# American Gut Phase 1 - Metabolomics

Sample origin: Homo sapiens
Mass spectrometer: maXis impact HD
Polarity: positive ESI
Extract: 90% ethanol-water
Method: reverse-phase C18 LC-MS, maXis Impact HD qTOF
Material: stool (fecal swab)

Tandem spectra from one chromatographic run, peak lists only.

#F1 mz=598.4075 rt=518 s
83.088/24
117.091/100
123.116/28
141.127/26
153.162/27
175.131/32
190.044/27
218.142/28
278.061/32
310.223/32
339.308/29
340.323/45
457.267/26
517.375/25
533.885/38
581.428/31
595.393/44
598.410/30

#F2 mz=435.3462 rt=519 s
98.985/100
115.075/3
116.995/9
155.060/3
164.988/8
194.998/5
197.012/3
209.125/3
213.012/2
235.040/3
246.995/3
269.111/2
325.130/4
341.273/2
347.987/3
381.365/3
419.247/2
433.299/14

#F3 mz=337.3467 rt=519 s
81.072/10
88.076/9
109.104/12
111.118/9
113.093/8
114.099/9
123.112/6
140.153/7
153.161/7
226.222/14
244.036/6
254.867/6
268.297/7
319.332/9
319.351/8
321.313/10
327.910/7
337.345/100

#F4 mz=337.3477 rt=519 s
81.075/8
83.084/7
85.105/13
97.101/7
109.102/12
113.062/8
123.120/8
135.116/7
139.146/7
149.134/8
153.161/7
197.189/8
212.197/7
267.275/7
294.217/7
303.293/7
319.332/9
337.346/100

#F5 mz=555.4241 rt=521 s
87.046/1
117.097/1
175.133/2
258.196/1
276.166/1
280.265/1
311.291/1
387.181/1
448.541/1
500.924/1
525.578/1
538.519/1
552.528/1
553.306/1
553.350/1
553.421/1
553.529/1
555.422/100

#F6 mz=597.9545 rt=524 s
81.031/47
87.046/36
100.091/28
101.097/36
115.114/89
117.094/70
173.154/100
175.132/36
177.117/27
185.133/73
214.158/52
233.175/34
243.173/37
289.238/27
311.294/35
339.325/61
367.289/28
577.458/28

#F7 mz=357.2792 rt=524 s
95.018/10
97.105/8
110.991/7
136.108/8
147.121/11
169.104/13
175.135/8
209.150/7
216.171/8
221.156/11
242.207/7
264.207/8
303.058/7
338.333/8
355.246/16
355.283/18
355.378/17
357.276/100

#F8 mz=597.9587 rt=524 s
81.032/34
87.044/13
115.112/33
117.094/40
173.156/100
174.161/20
175.135/32
185.136/35
214.154/32
231.197/17
243.175/14
261.198/18
272.200/14
291.216/19
371.244/16
387.273/16
405.324/14
594.494/17

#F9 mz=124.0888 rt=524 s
83.061/5
124.087/100

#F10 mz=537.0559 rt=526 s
115.076/16
117.091/43
137.104/10
157.122/14
175.132/17
186.123/40
215.143/18
233.175/12
244.161/18
281.296/12
282.277/100
283.296/16
289.202/10
299.312/14
309.367/12
320.240/13
352.357/10
520.615/10

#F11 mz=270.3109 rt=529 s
85.102/72
99.118/44
142.124/100
158.120/65
165.129/51
169.121/47
176.962/67
184.181/56
252.250/49

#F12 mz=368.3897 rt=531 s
77.005/6
125.133/6
200.205/12
237.170/7
240.153/4
270.268/6
284.292/6
285.022/4
296.293/4
314.311/9
325.743/5
366.345/7
368.386/100

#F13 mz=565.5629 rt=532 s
186.121/6
215.143/6
217.261/5
265.258/5
281.295/19
282.280/71
291.240/6
299.302/12
300.315/5
309.324/22
310.310/100
311.312/29
327.340/5
328.329/6
430.258/5
438.287/5
563.425/6
565.568/77

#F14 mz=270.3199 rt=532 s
85.104/6
237.121/5
252.205/9
253.220/7
270.319/100

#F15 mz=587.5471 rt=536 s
87.043/20
101.100/10
145.102/15
157.068/11
176.136/11
193.106/14
206.147/9
233.170/14
247.175/14
263.943/10
458.276/14
472.850/11
516.339/12
573.317/13
585.414/28
585.476/22
586.041/34
587.548/100

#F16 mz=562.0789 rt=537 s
81.031/5
81.073/5
117.092/7
121.102/3
133.103/3
175.131/4
279.231/3
281.296/13
282.281/100
283.282/9
299.304/14
309.328/11
310.312/87
311.317/14
327.333/13
328.343/3
559.381/14
559.478/5

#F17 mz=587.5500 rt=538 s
97.064/4
115.077/8
117.090/16
143.097/4
160.100/5
173.085/5
179.184/5
193.078/4
194.114/4
255.218/4
283.276/5
343.296/4
429.304/4
550.546/4
551.466/4
575.337/4
585.464/14
587.548/100

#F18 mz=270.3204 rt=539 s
85.101/3
165.796/5
184.896/3
230.141/3
261.216/3
270.316/100

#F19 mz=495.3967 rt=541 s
98.959/7
98.986/100
116.998/16
155.035/6
177.112/8
187.034/6
224.150/6
259.207/6
267.177/12
270.309/8
286.189/7
313.271/9
348.788/6
399.136/6
435.354/26
436.367/15
437.376/7
493.884/8

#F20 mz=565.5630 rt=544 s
117.093/3
175.136/3
281.297/11
282.280/59
283.282/11
299.308/13
309.327/11
310.311/52
311.315/11
327.337/13
328.341/4
562.332/1
565.567/100

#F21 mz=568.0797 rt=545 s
117.093/4
175.132/5
281.299/16
282.280/100
283.282/14
299.307/14
300.311/4
309.327/12
310.311/75
311.316/19
312.318/3
327.337/19
328.341/4
565.567/61
566.571/30

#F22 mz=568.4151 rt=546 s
117.091/5
175.135/10
233.172/3
261.951/3
281.295/17
282.280/96
283.284/26
284.286/5
299.308/18
300.309/5
309.328/17
310.311/100
311.315/20
312.316/4
327.340/19
328.339/5
565.569/82
566.567/40

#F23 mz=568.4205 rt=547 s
99.081/3
117.091/5
175.134/13
204.153/2
233.176/3
281.295/21
282.281/99
283.285/21
284.287/5
299.307/12
300.313/6
309.326/11
310.311/100
311.316/36
327.340/13
328.343/4
565.566/79
566.571/38

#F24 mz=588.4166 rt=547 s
87.046/60
101.056/52
115.104/48
155.112/48
175.131/84
197.085/48
201.088/100
203.124/48
210.922/50
215.145/67
217.144/52
223.088/48
363.068/45
430.159/62
525.363/55
558.021/100
586.049/91
586.410/60

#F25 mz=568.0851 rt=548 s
117.092/2
146.113/6
175.135/8
281.295/17
282.280/96
283.282/15
299.307/19
300.305/3
309.327/10
310.270/4
310.313/100
311.315/23
312.315/4
327.336/15
328.341/6
565.456/2
565.569/72
566.570/29

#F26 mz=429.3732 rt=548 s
83.086/3
85.100/3
149.100/2
151.074/2
163.112/6
165.091/31
175.110/3
177.091/6
191.106/6
205.123/8
219.139/4
220.139/2
231.149/2
233.152/3
331.271/2
414.355/2
427.303/11
429.372/100

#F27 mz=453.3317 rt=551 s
98.991/10
135.116/7
186.987/6
187.035/50
193.161/6
223.091/6
226.118/9
226.194/9
228.067/6
235.150/6
265.013/6
384.113/8
389.366/5
412.012/8
412.081/6
434.374/6
451.197/9
453.333/100

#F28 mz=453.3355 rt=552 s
93.031/11
183.117/22
187.040/100
188.040/14
265.151/5
267.145/8
319.086/7
325.216/5
359.982/5
393.222/6
434.488/6
451.496/6

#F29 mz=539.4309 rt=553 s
87.046/13
115.074/6
175.134/7
199.171/7
200.917/9
237.239/7
282.281/87
283.280/36
299.310/9
327.201/12
371.100/10
425.413/7
435.362/8
525.505/12
536.501/9
537.254/13
537.534/42
539.426/100

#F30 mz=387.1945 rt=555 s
87.047/13
97.058/13
220.221/15
221.227/15
237.109/12
312.191/11
339.354/13
340.353/9
341.191/49
369.222/9
371.241/20
375.835/18
385.186/11
385.259/100
385.342/15

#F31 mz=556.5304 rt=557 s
97.103/5
124.087/3
149.131/3
252.270/11
262.250/3
270.280/12
271.281/4
288.286/6
502.496/3
520.508/17
521.509/7
536.504/5
538.518/33
539.521/9
540.532/5
554.342/4
554.866/4
556.529/100

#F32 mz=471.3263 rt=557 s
118.919/7
119.091/15
147.084/13
187.087/9
197.123/8
202.184/9
203.148/10
217.125/9
230.089/7
231.087/11
294.283/11
415.033/8
417.401/7
427.259/8
440.842/7
468.555/7
469.510/8
471.327/100

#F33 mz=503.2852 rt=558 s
96.919/7
384.803/6
400.226/5
424.375/5
443.326/6
446.208/6
457.285/8
458.244/11
458.282/11
487.337/6
501.356/15
501.593/7
503.280/100

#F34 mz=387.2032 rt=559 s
207.042/6
213.190/7
283.152/8
297.334/8
300.188/7
338.345/6
339.348/12
341.189/30
342.857/7
368.384/10
385.252/41
385.289/16
385.355/6
387.202/100

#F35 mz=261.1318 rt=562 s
126.018/7
220.206/7
231.026/5
232.049/7
261.132/100

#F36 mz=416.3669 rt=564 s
85.103/5
107.053/6
119.087/19
121.072/5
135.079/5
150.069/8
151.077/55
152.079/17
157.105/6
164.084/5
165.090/7
191.108/17
201.124/6
205.128/14
281.722/6
387.325/6
399.239/6
416.364/100

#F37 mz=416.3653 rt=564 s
107.973/3
119.086/4
124.087/3
135.083/4
150.069/21
151.075/74
152.079/24
161.065/3
165.095/4
177.095/5
191.108/18
191.149/4
205.123/4
250.116/3
387.325/5
405.157/3
414.379/5
416.365/100

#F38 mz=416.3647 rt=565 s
80.948/1
150.038/2
150.068/7
151.051/2
151.076/52
152.046/1
152.082/8
153.083/1
163.075/2
164.086/5
165.087/2
177.089/5
180.813/1
191.107/15
192.112/2
256.306/1
414.381/1
416.365/100

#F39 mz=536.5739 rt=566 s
147.113/11
175.145/10
198.915/9
223.005/15
236.240/19
256.262/10
282.283/100
283.280/33
284.294/12
299.311/15
300.315/15
311.289/10
385.165/17
533.380/12
533.551/10
534.313/11
534.562/16
536.571/85

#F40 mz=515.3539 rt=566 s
172.053/5
206.095/6
226.892/6
256.266/5
270.284/5
271.288/6
298.168/6
299.177/7
328.999/5
352.354/8
371.234/6
412.287/10
430.969/5
473.278/6
495.475/5
512.391/6
512.504/13
515.358/100

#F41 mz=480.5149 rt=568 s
82.077/4
87.045/4
99.118/4
174.144/4
219.214/4
225.043/3
233.177/3
255.130/4
257.263/3
292.236/4
322.804/3
371.259/4
398.977/3
465.382/4
465.537/3
466.379/3
478.454/3
480.513/100

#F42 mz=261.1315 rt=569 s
149.082/9
246.039/7
261.134/100

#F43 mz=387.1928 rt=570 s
80.949/17
89.063/14
95.087/18
109.063/58
123.081/13
157.105/28
213.160/11
217.135/12
267.194/13
282.814/18
330.216/17
338.316/14
341.202/34
384.276/11
385.218/16
385.259/47
385.291/45
385.351/100

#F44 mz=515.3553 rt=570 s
97.105/7
125.105/6
201.134/5
265.108/7
274.245/5
283.025/5
346.984/5
350.212/6
406.063/5
472.360/5
474.144/4
495.384/4
512.324/5
512.377/4
512.499/16
513.342/5
513.501/4
515.352/100

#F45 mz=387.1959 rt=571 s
80.951/5
81.071/5
109.062/5
191.138/4
206.093/3
223.096/3
225.046/7
283.173/6
338.375/4
341.151/3
341.200/11
367.298/4
385.107/4
385.214/8
385.258/33
385.300/14
387.200/100

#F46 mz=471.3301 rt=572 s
425.295/8
429.857/6
443.430/5
451.464/6
468.535/9
469.318/9
471.332/100

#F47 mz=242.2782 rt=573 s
85.102/100
124.080/36
133.102/25
139.092/28
151.044/37
167.112/25
181.017/27

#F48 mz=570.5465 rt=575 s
87.042/4
266.283/8
267.287/5
268.264/7
284.293/16
285.298/6
302.315/5
310.268/4
521.300/3
534.527/14
552.532/50
553.417/3
553.535/13
554.545/4
567.369/3
568.384/5
568.558/5
570.545/100

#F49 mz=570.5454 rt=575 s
117.089/9
149.134/5
203.181/5
233.173/5
266.284/16
284.297/25
285.300/7
312.306/5
527.350/7
534.524/8
535.463/5
552.533/47
553.539/26
554.529/5
568.396/10
568.440/6
568.547/6
570.545/100

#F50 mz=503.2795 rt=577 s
168.081/6
207.107/6
221.137/6
271.122/7
344.825/8
369.212/6
399.233/6
436.341/4
437.205/5
456.284/5
457.300/9
459.339/8
463.418/9
478.512/5
501.347/18
503.281/100

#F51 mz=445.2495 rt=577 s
98.099/20
107.971/16
122.101/10
123.084/17
135.082/14
139.073/11
226.122/22
307.228/10
307.290/17
372.175/10
382.360/11
394.249/11
399.238/11
403.318/11
416.373/13
417.384/13
443.296/39
443.334/100

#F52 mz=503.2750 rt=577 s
99.081/6
133.090/7
221.113/6
226.954/5
254.160/4
254.255/4
294.320/6
386.244/8
387.255/4
411.270/5
427.222/4
439.192/5
443.297/6
457.262/6
457.291/6
501.342/31
503.281/100

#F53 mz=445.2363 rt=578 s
109.068/31
112.119/17
151.076/15
165.092/27
221.103/22
243.202/19
256.265/20
341.186/16
343.169/16
385.173/15
399.230/88
405.367/16
436.890/13
443.300/98
443.334/100

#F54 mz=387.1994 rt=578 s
148.075/3
179.186/3
283.147/3
285.745/3
339.334/5
341.191/3
385.256/12
385.291/8
387.199/100

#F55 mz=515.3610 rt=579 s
192.068/4
243.118/7
256.263/6
283.260/6
311.298/4
314.174/5
343.787/7
392.022/5
396.284/4
469.310/6
469.355/4
481.442/4
489.796/5
512.507/11
513.308/8
513.377/8
513.497/4
515.357/100

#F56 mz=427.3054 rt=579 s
137.095/5
149.098/5
163.109/9
164.159/9
165.091/16
179.182/6
191.111/5
191.879/7
204.113/6
205.131/18
215.231/5
261.178/7
273.239/5
327.846/6
360.941/5
383.350/5
425.381/9
427.301/100

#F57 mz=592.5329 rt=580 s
101.097/6
120.086/8
125.020/7
249.254/7
275.281/8
310.319/17
324.985/6
336.791/6
342.304/6
384.405/6
428.231/9
561.013/7
589.357/25
589.451/7
589.560/14
590.368/9
590.613/8
592.526/100

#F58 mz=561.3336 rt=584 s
87.047/9
87.890/10
271.150/8
280.280/8
282.278/25
285.112/8
297.757/8
310.310/12
313.203/8
317.817/12
361.756/8
399.231/7
515.327/15
516.313/15
518.973/7
546.527/27
559.380/100
559.523/16

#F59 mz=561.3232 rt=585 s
95.089/6
125.070/6
222.974/6
226.954/8
309.329/12
310.309/15
368.315/6
369.230/7
469.321/6
503.307/9
515.325/15
516.329/10
542.452/6
558.302/6
559.301/9
559.376/100
559.525/28
561.323/99

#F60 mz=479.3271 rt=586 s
98.985/20
111.120/8
150.139/7
158.159/12
176.149/6
181.063/8
224.205/6
242.277/7
253.268/8
267.192/15
268.170/6
328.272/7
435.359/8
436.048/8
436.409/6
441.450/9
476.429/8
479.325/100
